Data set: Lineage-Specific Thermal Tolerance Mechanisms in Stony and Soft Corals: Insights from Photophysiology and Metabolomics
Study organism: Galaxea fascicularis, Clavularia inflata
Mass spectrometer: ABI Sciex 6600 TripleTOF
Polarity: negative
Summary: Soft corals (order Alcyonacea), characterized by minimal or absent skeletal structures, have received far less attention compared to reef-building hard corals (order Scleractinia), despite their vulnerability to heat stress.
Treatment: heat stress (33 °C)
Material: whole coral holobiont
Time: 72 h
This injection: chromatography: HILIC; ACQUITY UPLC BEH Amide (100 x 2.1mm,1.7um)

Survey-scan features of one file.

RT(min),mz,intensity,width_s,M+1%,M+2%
0.08,91.030,8.9e6,4,-,-
0.08,93.009,8.1e6,4,-,-
0.08,114.010,1.4e6,3,-,-
0.09,103.015,1.0e7,4,-,-
0.12,99.020,6.7e6,6,-,-
0.14,109.004,5.5e6,3,-,-
0.15,114.010,1.7e6,3,-,-
0.15,140.025,7.7e5,3,-,-
0.20,109.004,5.9e6,13,-,-
0.23,91.030,1.0e7,11,-,-
0.23,93.009,9.5e6,9,-,-
0.29,85.008,7.7e5,4,-,-
0.32,399.918,6.1e6,3,-,-
0.32,380.940,3.1e6,3,-,-
0.32,541.006,2.4e6,2,-,-
0.32,354.953,1.9e6,3,-,-
0.32,379.912,1.8e6,3,-,-
0.32,103.017,1.2e6,3,-,-
0.33,348.907,1.0e7,3,-,-
0.33,398.919,9.7e6,3,-,-
0.33,722.085,9.4e6,3,138,-
0.33,746.839,9.2e6,3,17,-
0.33,485.190,9.0e6,3,20,61
0.33,296.086,9.0e6,3,-,-
0.33,310.101,8.8e6,2,-,-
0.33,412.398,8.7e6,3,-,-
0.33,297.084,8.6e6,2,-,-
0.33,641.178,8.1e6,3,-,-
0.33,350.904,8.0e6,3,-,-
0.33,114.926,7.3e6,3,-,-
0.33,376.917,6.3e6,3,-,-
0.33,403.003,6.3e6,3,-,-
0.33,377.915,5.8e6,3,-,-
0.33,311.100,5.8e6,3,-,-
0.33,644.673,5.2e6,3,-,-
0.33,332.347,5.1e6,3,61,-
0.33,331.681,5.1e6,4,44,-
0.33,339.088,5.0e6,3,-,-
0.33,717.588,4.7e6,3,-,-
0.33,850.775,4.5e6,3,-,-
0.33,402.005,4.4e6,3,-,-
0.33,582.888,4.1e6,3,-,-
0.33,333.013,4.1e6,3,-,-
0.33,340.978,4.0e6,3,-,-
0.33,432.880,3.9e6,3,-,-
0.33,398.402,3.9e6,3,-,-
0.33,378.913,3.8e6,3,-,-
0.33,300.049,3.7e6,3,-,-
0.33,351.902,3.6e6,3,-,-
0.33,439.061,3.6e6,4,46,-
0.33,852.772,3.5e6,3,-,-
0.33,421.890,3.5e6,3,-,-
0.33,584.885,3.4e6,3,-,-
0.33,422.888,3.2e6,3,-,-
0.33,378.934,3.1e6,3,-,-
0.33,597.017,2.8e6,3,-,-
0.33,331.016,2.7e6,3,-,-
0.33,854.769,2.6e6,3,-,-
0.33,420.892,2.5e6,3,-,-
0.33,299.051,2.4e6,2,-,-
0.33,744.842,2.3e6,3,-,-
0.33,336.974,2.2e6,3,-,-
0.33,116.923,2.0e6,3,-,-
0.33,586.881,2.0e6,3,-,-
0.33,756.839,1.7e6,3,-,-
0.33,724.582,1.7e6,3,-,-
0.33,351.998,1.4e6,3,-,-
0.34,721.086,8.7e6,3,-,-
0.34,333.061,7.5e6,3,-,-
0.34,642.177,7.3e6,3,-,-
0.34,720.087,7.1e6,3,-,-
0.34,440.059,6.6e6,3,43,-
0.34,332.062,6.1e6,3,-,-
0.34,260.109,4.8e6,2,-,-
0.34,441.057,4.7e6,3,31,-
0.34,334.059,4.2e6,3,-,-
0.34,531.186,4.1e6,2,-,-
0.34,680.631,3.5e6,3,-,-
0.34,681.631,3.3e6,3,-,-
0.34,719.087,3.1e6,3,-,-
0.34,261.117,2.8e6,3,-,-
0.34,442.056,2.6e6,4,-,-
0.34,679.632,2.3e6,3,-,-
0.34,86.000,2.3e6,3,-,-
0.34,255.106,2.2e6,3,-,-
0.34,319.017,2.0e6,3,-,-
0.34,333.679,1.7e6,3,-,-
0.34,422.070,1.4e6,4,-,-
0.34,639.179,1.1e6,3,-,-
0.35,649.151,9.7e6,2,-,-
0.35,712.858,6.8e6,5,30,80
0.35,441.005,6.5e6,3,-,-
0.35,439.008,5.8e6,3,-,-
0.35,710.862,5.3e6,5,24,-
0.35,539.131,4.3e6,3,-,-
0.35,288.049,3.7e6,3,-,-
0.35,633.156,3.6e6,3,-,-
0.35,443.002,3.4e6,3,-,-
0.35,503.155,2.7e6,3,-,-
0.35,492.976,2.1e6,3,-,-
